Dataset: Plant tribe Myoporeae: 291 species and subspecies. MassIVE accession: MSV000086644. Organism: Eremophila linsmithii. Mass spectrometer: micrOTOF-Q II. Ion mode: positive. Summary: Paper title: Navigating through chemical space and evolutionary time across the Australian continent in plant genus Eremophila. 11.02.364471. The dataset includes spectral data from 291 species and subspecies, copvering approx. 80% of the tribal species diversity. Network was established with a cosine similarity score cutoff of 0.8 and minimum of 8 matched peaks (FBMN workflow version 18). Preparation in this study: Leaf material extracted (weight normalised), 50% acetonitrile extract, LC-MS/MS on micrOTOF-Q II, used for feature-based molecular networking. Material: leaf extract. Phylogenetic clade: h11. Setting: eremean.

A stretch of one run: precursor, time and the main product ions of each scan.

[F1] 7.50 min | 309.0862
data = {163.0396: 100, 164.0416: 15, 145.0273: 14, 135.0449: 13, 89.0385: 6, 117.0315: 5, 83.0488: 3, 93.0814: 3, 121.0969: 3, 175.1479: 3, 72.0524: 2, 263.0575: 2, 148.0522: 2, 146.0398: 2}

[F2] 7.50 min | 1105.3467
data = {391.1393: 100, 195.0664: 48, 197.0802: 39, 392.1437: 25, 373.1292: 24, 553.1885: 23, 177.0574: 17, 179.0716: 13, 341.1211: 12, 196.0653: 9, 392.2116: 9, 323.1115: 7, 373.1834: 7, 554.1842: 6, 535.1755: 6, 374.1269: 5, 393.1401: 4, 359.1259: 4, 341.1742: 4, 339.1122: 3, 371.1149: 3, 178.0538: 3, 517.1456: 3, 731.2747: 3, 180.0769: 3, 198.0836: 3, 389.1324: 3, 357.1465: 3}

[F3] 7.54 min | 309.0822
data = {163.0397: 100, 135.0447: 15, 145.0302: 14, 117.0360: 10, 89.0375: 9, 164.0458: 8, 147.0435: 4, 93.0703: 4, 111.0474: 4, 83.0487: 3, 79.0542: 3, 107.0850: 3, 109.0766: 3, 149.1007: 3, 162.8540: 3}

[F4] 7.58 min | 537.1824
data = {147.0429: 100, 193.0864: 68, 309.0967: 37, 179.0633: 17, 148.0470: 15, 163.0370: 12, 165.0568: 11, 194.0881: 11, 291.1176: 10, 310.1013: 9, 173.1765: 6, 325.0904: 6, 81.0686: 5, 161.0544: 5, 321.0920: 5, 177.0559: 4, 211.1014: 4}

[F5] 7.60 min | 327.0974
data = {147.0445: 100, 163.0389: 20, 148.0445: 13, 119.0523: 11, 81.0319: 7, 291.0867: 7, 81.0688: 7, 109.0285: 7, 99.0429: 6, 111.0439: 5, 145.0497: 5, 85.0273: 5, 213.1480: 5, 163.1069: 5, 69.0327: 5, 221.1527: 4, 175.1145: 4}

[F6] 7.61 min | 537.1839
data = {147.0440: 100, 193.0860: 50, 309.0974: 26, 148.0465: 11, 165.0507: 11, 177.0565: 9, 163.0353: 9, 291.0956: 7, 179.0739: 6, 339.1166: 6, 119.0461: 5, 161.0593: 5, 311.1341: 5, 194.0911: 4, 211.0992: 4, 151.0806: 3, 310.0929: 3, 149.0783: 3, 166.0593: 3, 331.2191: 3, 180.0818: 3, 197.1412: 2}

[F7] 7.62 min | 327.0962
data = {147.0437: 100, 163.0385: 15, 148.0457: 11, 165.0631: 8, 81.0339: 6, 97.0298: 6, 120.0534: 5, 291.0824: 5, 109.0261: 5, 164.0424: 5, 117.0283: 5, 85.0286: 5, 135.0452: 4, 89.0382: 4, 149.0532: 4, 95.0844: 4, 93.0757: 4, 131.0883: 4}

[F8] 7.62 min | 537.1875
data = {147.0442: 100, 193.0872: 40, 177.0556: 38, 309.0955: 18, 148.0461: 10, 165.0562: 8, 179.0678: 7, 166.0569: 6, 291.0909: 6, 178.0576: 6, 339.0971: 4, 163.0309: 4, 194.0921: 3, 133.0782: 3, 340.1184: 3, 211.1032: 3, 135.1160: 2, 147.1056: 2, 310.0912: 2, 423.1277: 2}

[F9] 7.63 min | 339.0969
data = {177.0551: 100, 145.0307: 28, 99.0426: 11, 178.0683: 9, 81.0334: 8, 195.0645: 7, 85.0247: 7, 147.0480: 5, 109.0278: 5, 175.0366: 5, 289.1024: 5, 187.1061: 5, 109.0513: 5, 105.0816: 5, 159.0632: 5, 209.0617: 4, 280.1310: 4, 95.0526: 4, 316.0468: 4, 177.1279: 4}

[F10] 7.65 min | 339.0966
data = {177.0547: 100, 145.0273: 39, 178.0578: 15, 179.0694: 7, 85.0248: 7, 149.0609: 6, 109.0225: 5, 97.0302: 5, 81.0345: 4, 138.0609: 4, 179.0994: 4, 159.0469: 4, 278.1185: 4, 235.1314: 4, 107.0938: 4, 199.1566: 4, 195.0648: 4, 121.0936: 4, 219.1114: 3, 321.0758: 3, 205.1490: 3, 69.0715: 3, 181.1134: 3, 77.0494: 3, 125.1210: 3, 69.0336: 3, 99.0398: 3, 209.0653: 3}

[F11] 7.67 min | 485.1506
data = {177.0566: 100, 85.0282: 55, 129.0546: 26, 339.1044: 23, 178.0565: 21, 71.0501: 18, 147.0783: 15, 145.0223: 7, 307.1337: 6, 323.1153: 6, 205.0538: 6, 321.0932: 5, 130.0954: 5}

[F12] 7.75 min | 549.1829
data = {177.0546: 100, 339.1045: 18, 178.0563: 12, 321.1054: 8, 193.0842: 8, 163.0369: 4, 193.1199: 4, 161.0589: 4, 340.1220: 3, 177.1488: 3, 145.0267: 3, 375.0886: 3, 191.0598: 3, 315.3689: 3, 194.0893: 2, 309.1000: 2, 513.2587: 2}

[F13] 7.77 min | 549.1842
data = {177.0554: 100, 339.1039: 15, 178.0577: 13, 193.0855: 12, 321.1021: 4, 179.0591: 4, 117.0343: 4, 340.1060: 3, 163.0394: 3, 195.0679: 2, 145.0344: 2}

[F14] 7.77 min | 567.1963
data = {177.0551: 100, 193.0851: 47, 339.1065: 20, 178.0591: 11, 321.1040: 7, 194.0912: 5, 340.1116: 4, 145.0258: 4, 179.0703: 2, 195.0662: 2, 351.1385: 2}

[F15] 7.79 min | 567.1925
data = {177.0552: 100, 193.0878: 34, 339.1044: 18, 178.0602: 12, 194.0873: 7, 321.0965: 5, 340.1112: 3, 195.0656: 3, 179.0724: 3}

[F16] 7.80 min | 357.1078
data = {177.0552: 100, 145.0301: 25, 178.0591: 12, 81.0312: 10, 93.0729: 7, 81.0512: 5}

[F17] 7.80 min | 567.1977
data = {177.0549: 100, 193.0861: 40, 339.1034: 19, 178.0581: 12, 321.0958: 7, 194.0903: 7, 179.0713: 5, 195.0692: 4, 340.1059: 3, 211.0995: 3, 145.0337: 3, 133.0585: 2, 351.1289: 2, 351.2032: 2, 337.1060: 2}

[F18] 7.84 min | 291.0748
data = {163.0398: 100, 145.0284: 22, 135.0432: 16, 117.0339: 11, 164.0411: 7, 83.0507: 5, 230.1728: 4, 89.0389: 4, 111.0396: 4, 146.0300: 4}

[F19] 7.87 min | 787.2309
data = {309.0990: 100, 291.0850: 46, 310.0984: 29, 163.0388: 22, 292.0916: 12, 164.0399: 5, 487.1262: 3, 325.0904: 3, 311.0969: 3}

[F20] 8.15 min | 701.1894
data = {163.0391: 100, 325.0943: 24, 179.0694: 22, 181.0481: 10, 177.0556: 9, 164.0421: 8, 197.0729: 4, 307.0860: 3, 296.1195: 3, 167.0735: 3, 204.1121: 3, 178.0857: 3, 340.1608: 3, 485.0767: 3, 180.0836: 3, 326.0783: 3}

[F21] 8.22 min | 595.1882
data = {177.0547: 100, 178.0570: 19, 339.1046: 11, 179.0688: 10, 177.1793: 5, 325.1086: 5, 287.1026: 5}

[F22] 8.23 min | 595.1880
data = {177.0548: 100, 339.1046: 18, 179.0713: 11, 178.0658: 9, 321.1015: 5, 145.0302: 4, 340.1161: 4, 269.1757: 4, 261.1410: 3}

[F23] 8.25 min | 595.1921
data = {177.0554: 100, 178.0613: 14, 339.1151: 11, 179.0696: 7, 321.1003: 5, 326.1026: 2, 180.0719: 2, 145.0415: 2, 340.1265: 2, 195.0705: 2}

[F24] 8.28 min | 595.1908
data = {177.0547: 100, 339.1061: 12, 178.0561: 12, 179.0715: 9, 145.0291: 4, 321.0912: 4, 340.1095: 4, 195.0579: 3, 239.0824: 2, 321.1464: 2}

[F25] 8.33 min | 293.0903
data = {147.0448: 100, 119.0516: 18, 148.0454: 14, 91.0508: 7, 187.1140: 6, 123.0777: 6, 214.1417: 6, 223.1613: 6, 73.0329: 5, 135.0820: 5, 217.1116: 5}

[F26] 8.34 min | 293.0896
data = {147.0443: 100, 148.0459: 20, 119.0488: 15, 91.0540: 7, 163.0463: 5, 107.0518: 3, 96.0562: 3, 135.0411: 3}

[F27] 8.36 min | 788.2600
data = {293.1019: 100, 275.0892: 45, 294.1064: 15, 147.0416: 10, 276.0875: 6, 381.1581: 3, 247.1654: 2, 771.4709: 2, 325.0884: 2}

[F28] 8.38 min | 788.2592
data = {293.1020: 100, 275.0942: 44, 294.1079: 15, 276.0970: 11, 294.1649: 6, 147.0453: 4, 295.1081: 4, 107.0454: 3, 383.0382: 3, 275.1825: 3, 397.3322: 3, 441.9684: 3, 277.0842: 2, 190.9641: 2, 231.0712: 2, 329.1880: 2, 309.1007: 2, 469.0953: 2}

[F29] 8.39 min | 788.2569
data = {293.1030: 100, 275.0964: 34, 294.1010: 24, 276.0932: 12, 147.0427: 9, 295.1049: 6, 309.0952: 6, 277.0897: 4}

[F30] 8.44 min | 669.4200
data = {299.1996: 100, 317.2125: 78, 271.2075: 25, 318.2171: 18, 253.1964: 17, 300.2052: 15, 335.2267: 14, 243.1419: 13, 109.1010: 13, 287.1927: 12, 243.2058: 10, 187.0776: 9, 281.1993: 8, 205.1250: 6, 197.1381: 5, 159.1132: 5, 111.1161: 5, 81.0701: 5, 203.1030: 5, 261.1417: 5, 254.1984: 5, 272.2154: 5, 187.1452: 5, 163.1628: 5, 301.2074: 5, 177.0856: 5, 137.0777: 5, 137.1595: 5}

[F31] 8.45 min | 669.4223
data = {299.1971: 100, 271.2029: 56, 317.2089: 56, 300.2013: 23, 335.2190: 22, 253.1953: 22, 215.1426: 15, 187.0771: 14, 243.1417: 14, 243.2072: 14, 318.2124: 11, 109.0986: 10, 319.2155: 10, 335.2757: 9, 123.1155: 9, 189.0893: 9, 281.1942: 9, 203.1038: 8, 111.1165: 8, 117.0706: 8, 261.1524: 8, 95.0848: 8, 336.2243: 7, 231.1386: 7, 193.1234: 7, 207.1023: 7, 282.1827: 6, 161.0562: 6}

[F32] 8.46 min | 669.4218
data = {299.2019: 100, 317.2089: 53, 253.1941: 32, 335.2191: 31, 271.2074: 24, 300.2015: 21, 187.0758: 17, 272.2083: 15, 243.1361: 13, 109.1043: 12, 318.2189: 12, 95.0830: 11, 187.1392: 10, 301.2096: 10, 175.0737: 9, 281.1895: 9, 143.0865: 9, 319.2043: 9, 177.0544: 8, 201.0882: 8, 336.2179: 7, 587.3615: 7, 135.0837: 7, 243.1966: 7, 83.0802: 6, 203.1068: 6, 215.1360: 6, 171.1223: 6}

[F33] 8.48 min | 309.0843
data = {163.0390: 100, 164.0415: 16, 135.0466: 12, 145.0263: 8, 145.0555: 7, 83.0491: 7, 145.0911: 5, 255.0697: 5, 129.0551: 5, 117.0300: 5, 147.0409: 5, 79.0580: 5, 85.0252: 5, 157.1264: 4, 161.0681: 4}

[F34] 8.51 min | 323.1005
data = {177.0552: 100, 145.0293: 28, 178.0565: 11, 163.0402: 5, 146.0341: 4, 117.0348: 4, 149.0540: 3, 137.0616: 2, 83.0486: 2, 179.0541: 2}

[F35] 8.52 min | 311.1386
data = {163.0389: 100, 121.0997: 47, 93.0690: 45, 164.0401: 24, 79.0544: 13, 163.0763: 11, 85.0253: 10, 149.0947: 9, 122.1057: 8, 91.0539: 8, 145.0290: 8, 135.0430: 7, 219.0867: 7, 107.0899: 7, 164.0719: 7, 81.0316: 7, 94.0719: 7, 131.0879: 6, 189.1194: 6, 211.1325: 6, 95.0535: 6, 133.1034: 6, 107.0491: 6, 69.0346: 6, 119.0847: 6, 145.1031: 6, 117.0796: 5, 167.1096: 5}

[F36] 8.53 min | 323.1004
data = {177.0547: 100, 145.0273: 21, 178.0571: 13, 117.0329: 3, 83.0489: 3, 137.0600: 3, 163.0354: 2, 146.0344: 2, 149.0587: 2}

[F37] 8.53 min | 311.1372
data = {163.0384: 100, 121.1021: 64, 93.0710: 61, 164.0438: 18, 107.0891: 17, 69.0351: 15, 79.0551: 15, 85.0311: 10, 81.0329: 8, 145.0260: 8, 95.0510: 8, 111.0446: 7, 105.0696: 7, 190.0956: 7, 167.1130: 6, 94.0672: 6, 109.1323: 6, 131.0818: 6, 83.0487: 5, 112.0461: 5, 159.1086: 5, 77.0375: 5, 143.1127: 5, 173.1023: 5, 281.1586: 5, 129.0659: 5, 135.0510: 5}

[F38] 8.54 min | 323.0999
data = {177.0547: 100, 145.0293: 23, 178.0577: 10, 117.0355: 4, 146.0316: 2, 111.0444: 2, 149.0608: 2}

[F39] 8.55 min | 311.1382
data = {121.1007: 100, 163.0392: 68, 93.0700: 68, 164.0446: 19, 81.0345: 16, 79.0531: 15, 107.0830: 11, 119.0856: 11, 97.0261: 10, 122.0985: 9, 145.0313: 9, 69.0321: 9, 127.0420: 9, 85.0280: 8, 77.0372: 7, 111.0484: 7, 109.0241: 7, 149.0977: 7, 145.1005: 7, 95.0461: 7, 131.0899: 7, 105.0714: 6, 100.0464: 6, 139.1053: 6, 83.0493: 6, 91.0531: 6, 107.0454: 6, 169.0928: 6}

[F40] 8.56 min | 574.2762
data = {193.0853: 100, 311.1501: 65, 121.1010: 46, 211.0942: 40, 149.0960: 38, 179.0710: 37, 167.1068: 37, 194.0870: 26, 312.1508: 17, 311.2061: 12, 150.0958: 10, 471.2047: 9, 197.0774: 9, 293.1390: 9, 180.0760: 8, 168.1092: 8, 329.1635: 7, 122.1033: 7, 107.0889: 7, 161.0624: 7, 135.0800: 7, 145.0485: 7, 93.0690: 7, 212.0943: 6, 211.1519: 6, 489.2077: 5, 119.0856: 5, 327.1685: 5}

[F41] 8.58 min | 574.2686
data = {193.0873: 100, 211.0965: 55, 311.1466: 53, 121.1010: 50, 179.0719: 38, 167.1073: 27, 149.0983: 18, 312.1507: 15, 194.0886: 13, 293.1364: 9, 329.1673: 9, 161.0638: 8, 119.0813: 8, 122.1083: 7, 195.0868: 7, 212.0978: 6, 294.1290: 6, 489.2063: 6, 150.0994: 5, 168.1267: 5, 508.2024: 5, 151.0741: 5, 489.2658: 5, 93.0696: 5, 136.0836: 4, 271.1566: 4, 129.0511: 4, 471.1945: 4}

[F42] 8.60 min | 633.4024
data = {299.2032: 100, 271.2049: 48, 317.2123: 32, 281.1884: 25, 261.1479: 22, 300.2064: 19, 253.1939: 18, 243.1360: 16, 109.0984: 12, 287.1953: 10, 131.0849: 9, 272.2036: 9, 95.0821: 9, 243.1719: 8, 272.2450: 8, 197.1447: 8, 243.2086: 7, 254.2010: 7, 318.2130: 7, 215.1609: 7, 161.1447: 7, 135.0774: 7, 318.2665: 6, 162.1383: 6, 173.1326: 6, 262.1685: 6, 269.1828: 6, 282.1934: 5}

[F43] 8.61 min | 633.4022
data = {299.2013: 100, 271.2058: 50, 281.1865: 44, 317.2092: 40, 253.1947: 22, 300.2080: 19, 109.1009: 13, 243.2187: 12, 261.1465: 10, 243.1412: 9, 282.1936: 9, 244.2101: 8, 197.1340: 8, 263.1802: 7, 318.2164: 7, 215.1407: 7, 175.1082: 6, 147.1139: 6, 272.2092: 6, 213.1664: 5, 131.0834: 5, 121.0993: 5, 159.1132: 5, 229.1362: 5, 95.0857: 5, 121.0648: 5, 173.1070: 4, 201.0910: 4}

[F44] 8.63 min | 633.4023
data = {299.2013: 100, 281.1921: 48, 271.2072: 40, 317.2097: 35, 253.1937: 20, 243.2093: 20, 300.2000: 19, 272.2075: 18, 261.1487: 18, 109.0995: 14, 197.1323: 13, 318.2114: 11, 282.1933: 11, 123.0771: 9, 171.1160: 9, 254.1988: 9, 161.0990: 8, 145.0965: 7, 243.1464: 7, 215.1421: 7, 203.1356: 7, 263.1934: 7, 105.0759: 6, 287.2035: 6, 173.0945: 6, 319.2447: 6, 244.1367: 6, 95.0888: 5}

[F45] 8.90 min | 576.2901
data = {193.0867: 100, 169.1220: 65, 179.0689: 64, 331.1734: 59, 211.0983: 43, 194.0886: 27, 123.1172: 21, 491.2545: 17, 170.1269: 12, 492.2287: 11, 212.1408: 9, 187.1312: 8, 161.0579: 8, 295.1674: 8, 81.0699: 8, 212.1032: 8, 509.2461: 7, 313.1661: 7, 195.0829: 7, 169.1682: 6, 179.1401: 6, 278.1732: 6, 361.2124: 6, 330.2001: 6, 291.1921: 6, 151.1093: 5}

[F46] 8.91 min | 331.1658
data = {81.0696: 100, 123.1183: 70, 97.1021: 22, 93.0693: 19, 105.0692: 17, 169.1241: 16, 67.0545: 15, 159.1127: 15, 95.0892: 14, 109.0641: 12, 121.0980: 12, 107.0846: 12, 133.1030: 12, 137.0596: 11, 135.0810: 11, 119.0858: 11, 95.0515: 11, 151.1156: 10, 83.0818: 10, 81.0344: 9, 124.1179: 8, 85.0275: 8, 213.1230: 8, 85.0616: 8, 91.0561: 8, 79.0521: 8, 89.0601: 7, 135.1136: 7}

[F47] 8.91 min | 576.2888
data = {193.0860: 100, 169.1222: 66, 331.1752: 50, 179.0705: 43, 211.1006: 34, 491.2405: 20, 212.0990: 20, 194.0875: 16, 277.1800: 8, 332.1821: 8, 295.1481: 8, 135.0867: 7, 313.1810: 6, 170.1649: 6, 347.1844: 6, 211.2257: 5, 187.1317: 5, 437.2093: 5, 180.0732: 5, 161.0585: 5, 420.2200: 4, 197.0805: 4, 329.1530: 4, 361.2224: 4, 81.0886: 4, 181.0739: 4}

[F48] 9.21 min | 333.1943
data = {95.0838: 100, 131.0855: 54, 105.0686: 49, 91.0529: 47, 79.0530: 43, 145.1013: 40, 97.0649: 40, 119.0854: 36, 211.1495: 34, 159.1130: 34, 93.0704: 30, 129.0706: 30, 143.0835: 29, 169.0980: 29, 107.0842: 27, 67.0549: 26, 133.1038: 25, 183.1199: 25, 81.0721: 24, 257.1585: 24, 135.1176: 22, 185.1313: 22, 229.1533: 22, 109.1050: 20, 157.1040: 19, 155.0844: 19, 121.0983: 18, 149.0607: 18}

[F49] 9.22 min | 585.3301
data = {275.1641: 100, 247.1687: 44, 293.1715: 40, 229.1591: 39, 276.1683: 27, 257.1532: 21, 201.1667: 17, 211.1448: 16, 294.1674: 10, 169.1220: 10, 85.0656: 9, 248.1714: 9, 230.1628: 8, 258.1455: 7, 293.2479: 7, 211.2127: 6, 356.9770: 6, 145.0969: 6, 170.0948: 6, 173.1320: 6, 245.1506: 5, 155.0876: 5, 217.1901: 5, 183.1228: 5, 239.1433: 5, 160.1503: 4}

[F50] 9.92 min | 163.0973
data = {107.0483: 100, 108.0533: 15, 77.0397: 14, 79.0679: 7, 135.0219: 7, 62.0129: 6, 131.0802: 5}

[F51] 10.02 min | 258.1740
data = {164.1084: 100, 122.0584: 83, 146.0986: 68, 190.1227: 65, 118.0656: 62, 106.0657: 57, 107.0823: 41, 240.1723: 41, 93.0678: 38, 94.0667: 38, 108.0419: 35, 109.0510: 34, 80.0507: 34, 120.0745: 29, 130.0627: 28, 135.1122: 28, 81.0703: 28, 92.0484: 27, 148.1072: 27, 160.1168: 26, 67.0713: 25, 121.0989: 24, 134.0984: 22, 110.0609: 22, 94.0992: 21, 144.0767: 20, 119.0654: 19, 135.1388: 19}
